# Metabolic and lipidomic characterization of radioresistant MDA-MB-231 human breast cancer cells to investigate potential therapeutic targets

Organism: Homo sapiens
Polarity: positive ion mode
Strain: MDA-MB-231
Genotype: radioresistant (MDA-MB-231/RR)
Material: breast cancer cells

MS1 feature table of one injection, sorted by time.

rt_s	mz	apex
68	1014.3	3.4e4
68	721.5	3.0e4
68	623.1	2.4e4
68	615.0	2.3e4
68	774.2	2.1e4
68	790.6	2.0e4
68	985.5	1.8e4
68	777.9	1.8e4
68	563.2	3.4e4
68	1087.8	2.4e4
68	876.5	1.8e4
68	627.5	1.8e4
68	1070.3	1.7e4
68	719.6	1.7e4
68	746.5	3.2e4
68	1157.1	3.2e4
68	746.9	3.1e4
68	832.9	2.9e4
68	585.4	2.1e4
68	810.8	2.0e4
68	807.4	1.9e4
68	813.6	1.7e4
68	752.4	1.7e4
68	734.1	2.4e4
68	625.4	2.2e4
68	831.1	2.0e4
68	598.5	1.8e4
68	794.8	1.7e4
68	644.9	1.7e4
68	777.0	3.0e4
68	590.8	2.7e4
68	1054.3	2.2e4
68	564.1	2.1e4
68	537.1	2.1e4
68	591.7	2.0e4
68	640.2	1.7e4
69	828.6	2.1e4
69	667.9	1.8e4
69	692.4	1.8e4
69	782.5	3.1e4
69	814.9	3.0e4
69	758.1	2.8e4
69	704.5	2.2e4
69	1045.1	1.8e4
69	631.5	1.7e4
69	759.5	3.2e4
69	611.2	2.8e4
69	706.5	2.6e4
69	685.0	2.1e4
69	523.0	1.8e4
69	762.6	3.2e4
69	811.4	2.2e4
69	832.0	2.1e4
69	809.5	1.9e4
69	774.7	2.9e4
69	774.8	2.7e4
69	686.1	2.3e4
69	640.2	1.8e4
69	826.6	1.7e4
69	778.0	1.7e4
69	616.8	1.7e4
69	745.3	1.7e4
69	1037.0	2.8e4
69	576.8	2.5e4
69	720.9	2.2e4
69	586.1	2.1e4
69	1054.6	1.9e4
69	777.3	2.5e4
69	822.9	2.4e4
69	591.1	2.3e4
69	684.1	2.2e4
69	730.4	2.1e4
69	811.8	2.0e4
69	625.0	2.8e4
69	796.5	2.4e4
69	1041.3	2.2e4
69	769.4	2.0e4
69	686.6	2.0e4
69	631.0	1.9e4
69	772.7	1.9e4
70	718.4	2.9e4
70	599.0	2.3e4
70	754.6	2.0e4
70	1031.0	1.9e4
70	1015.5	1.9e4
70	641.0	1.8e4
70	828.9	1.8e4
70	662.5	1.7e4
70	580.2	1.7e4
70	820.4	3.2e4
70	895.6	2.8e4
70	834.8	2.8e4
70	747.4	2.6e4
70	791.3	2.5e4
70	1056.7	1.8e4
70	924.6	1.7e4
70	504.7	1.7e4
70	1068.8	1.7e4
70	733.4	3.4e4
70	508.7	3.0e4
70	799.7	2.5e4
70	812.4	2.5e4
70	614.8	2.1e4
70	1033.1	1.9e4
70	1061.2	1.8e4
70	748.0	1.8e4
70	577.0	2.9e4
70	798.8	2.7e4
70	1035.4	2.4e4
70	806.4	2.4e4
70	776.2	1.9e4
70	686.3	1.9e4
70	627.6	1.7e4
70	577.9	2.6e4
70	824.4	2.5e4
70	592.1	2.4e4
70	685.3	2.2e4
70	676.9	1.7e4
70	816.3	2.9e4
70	985.6	2.8e4
70	1008.7	2.4e4
70	836.5	2.2e4
70	480.7	2.1e4
70	504.5	2.0e4
70	585.2	1.8e4
70	1056.0	1.8e4
70	791.3	2.1e4
70	830.3	1.9e4
70	1155.9	1.9e4
70	896.8	1.9e4
70	747.5	2.6e4
70	1039.7	2.2e4
70	830.8	2.0e4
70	639.3	1.8e4
70	639.6	1.7e4
71	614.9	2.7e4
71	612.6	2.7e4
71	808.9	2.5e4
71	744.4	2.2e4
71	769.6	2.2e4
71	797.4	2.1e4
71	797.9	2.1e4
71	750.5	2.1e4
71	639.1	1.8e4
71	687.2	1.8e4
71	985.3	3.0e4
71	607.8	2.6e4
71	812.6	2.0e4
71	772.7	1.8e4
71	563.2	3.2e4
71	1036.4	3.2e4
71	799.2	2.4e4
71	778.5	2.2e4
71	612.0	2.2e4
71	763.3	1.7e4
71	613.0	2.6e4
71	718.6	2.6e4
71	684.1	2.0e4
71	685.1	1.9e4
71	1169.5	1.9e4
71	581.1	1.8e4
71	811.2	2.2e4
71	780.5	2.1e4
71	835.1	2.1e4
71	780.3	2.0e4
71	813.6	1.9e4
71	817.0	3.3e4
71	773.4	2.0e4
71	1042.5	2.0e4
71	809.9	1.7e4
71	752.3	1.7e4
71	577.1	2.4e4
71	630.9	2.0e4
71	876.5	1.9e4
71	1036.8	2.5e4
71	1007.3	1.9e4
71	812.0	1.8e4
72	895.1	3.1e4
72	808.5	2.8e4
72	668.2	2.1e4
72	718.9	1.9e4
72	599.0	1.8e4
72	591.1	2.8e4
72	537.3	2.1e4
72	702.9	2.1e4
72	1039.3	2.1e4
72	817.0	3.4e4
72	774.6	2.8e4
72	640.1	2.3e4
72	586.3	1.8e4
72	684.9	2.2e4
72	766.4	2.0e4
72	1167.7	1.9e4
72	812.6	1.8e4
72	836.1	1.7e4
72	785.2	3.3e4
72	768.6	3.2e4
72	563.5	2.2e4
72	608.0	2.0e4
72	523.0	1.9e4
72	747.9	1.8e4
72	735.7	1.8e4
72	983.0	1.8e4
72	1071.5	1.8e4
72	792.3	2.0e4
72	797.6	1.9e4
72	826.8	1.8e4
72	764.3	1.8e4
72	703.4	2.7e4
72	822.8	2.6e4
72	834.5	2.5e4
72	735.4	2.3e4
72	562.9	2.3e4
72	806.5	2.1e4
72	984.8	1.9e4
72	1040.8	1.8e4
72	633.0	1.8e4
72	758.2	3.2e4
72	508.7	2.7e4
72	576.1	2.1e4
72	756.6	2.0e4
72	777.5	2.0e4
73	768.2	2.8e4
73	504.6	2.3e4
73	1020.8	1.9e4
73	984.1	1.7e4
73	719.4	1.7e4
73	532.1	3.2e4
73	782.5	3.1e4
73	819.6	2.8e4
73	598.8	2.0e4
73	706.8	1.9e4
73	828.3	1.8e4
73	749.4	1.8e4
73	550.6	1.7e4
73	817.5	2.5e4
73	825.6	2.4e4
73	624.4	2.0e4
73	824.0	1.9e4
73	687.1	1.8e4
73	610.1	3.0e4
73	768.7	2.3e4
73	564.3	2.2e4
73	734.0	2.2e4
73	1033.1	1.9e4
73	1168.3	1.9e4
73	640.6	1.8e4
73	563.1	3.2e4
73	585.1	3.1e4
73	832.5	2.4e4
73	622.9	2.3e4
73	794.5	2.2e4
73	834.8	2.2e4
73	744.6	2.1e4
73	1027.8	1.8e4
73	576.6	2.8e4
73	782.6	2.8e4
73	609.2	2.6e4
73	833.0	2.1e4
73	642.4	2.1e4
73	904.6	1.9e4
73	1057.2	1.9e4
73	1158.0	1.8e4
73	642.1	1.7e4
73	799.0	2.8e4
73	630.9	2.4e4
73	747.4	2.2e4
73	641.0	2.2e4
73	617.0	2.0e4
73	581.3	1.8e4
73	607.3	2.1e4
73	795.8	2.0e4
73	770.5	1.8e4
73	533.2	1.8e4
73	766.4	1.8e4
74	762.3	3.3e4
74	611.6	2.5e4
74	775.8	2.2e4
74	684.2	1.8e4
74	735.1	1.8e4
74	596.6	2.1e4
74	685.2	2.0e4
74	773.1	1.8e4
74	1041.1	1.8e4
74	579.1	2.8e4
74	595.7	2.1e4
74	843.4	2.1e4
74	1038.1	2.1e4
74	746.8	2.0e4
74	794.5	1.9e4
74	795.3	1.8e4
74	1169.6	1.8e4
74	747.8	2.8e4
74	828.5	2.3e4
74	1098.2	2.2e4
74	591.7	1.9e4
74	614.3	1.7e4
74	815.5	2.4e4
74	684.0	2.2e4
74	595.6	3.0e4
74	1035.1	2.4e4
74	794.1	1.8e4
74	763.4	1.8e4
74	628.2	1.8e4
74	1168.5	1.8e4
74	721.4	2.6e4
74	625.3	2.5e4
74	577.5	2.4e4
74	986.0	2.1e4
74	730.5	2.0e4
74	1008.9	1.9e4
74	1086.2	1.9e4
74	1015.3	1.9e4
74	806.2	2.6e4
74	810.4	2.5e4
74	776.3	2.2e4
74	522.5	1.9e4
74	585.2	1.9e4
75	703.5	3.4e4
75	821.9	2.8e4
75	576.7	2.7e4
75	833.7	2.4e4
75	625.0	2.3e4
75	1035.0	2.2e4
75	641.5	2.1e4
75	944.1	1.9e4
75	904.2	1.9e4
75	1034.4	1.9e4
75	537.0	1.8e4
75	805.2	3.0e4
75	1014.5	2.9e4
75	799.6	2.7e4
75	562.6	2.2e4
75	614.1	2.1e4
75	1157.0	2.0e4
75	1039.0	1.8e4
75	752.4	1.7e4
75	896.0	2.9e4
75	706.6	2.9e4
75	832.0	2.3e4
75	612.5	2.3e4
75	629.0	2.3e4
75	822.4	2.3e4
75	833.3	2.0e4
75	748.4	1.9e4
75	1034.5	1.8e4
75	769.3	1.8e4
75	895.8	3.1e4
75	774.6	3.0e4
75	986.5	2.2e4
75	598.9	2.0e4
75	610.8	3.4e4
75	797.6	2.1e4
75	772.7	2.1e4
75	797.1	1.8e4
75	826.2	1.8e4
75	719.6	2.1e4
75	943.5	2.1e4
75	693.1	2.0e4
75	986.0	1.9e4
75	810.9	1.9e4
75	818.3	3.4e4
75	720.1	3.3e4
75	734.5	3.0e4
75	773.5	2.1e4
75	813.9	2.1e4
75	797.0	2.0e4
75	576.0	2.0e4
75	768.7	2.0e4
75	811.9	1.9e4
75	809.1	1.8e4
75	593.4	2.8e4
75	606.9	2.6e4
75	626.8	2.6e4
75	762.9	2.4e4
75	775.3	2.2e4
75	615.2	2.1e4
75	613.6	1.9e4
75	685.2	1.9e4
75	599.7	1.8e4
75	1007.1	1.7e4
76	592.6	3.2e4
76	768.4	3.1e4
76	790.6	2.5e4
76	718.3	2.2e4
76	647.1	1.7e4
76	616.3	1.7e4
76	834.8	2.0e4
76	1038.7	1.8e4
76	817.2	3.1e4
76	504.6	1.9e4
76	689.2	1.9e4
76	824.1	2.0e4
76	523.4	1.7e4
76	1037.5	2.3e4
76	622.3	2.0e4
76	605.1	1.7e4
76	576.3	2.9e4
76	759.7	2.8e4
76	615.1	2.6e4
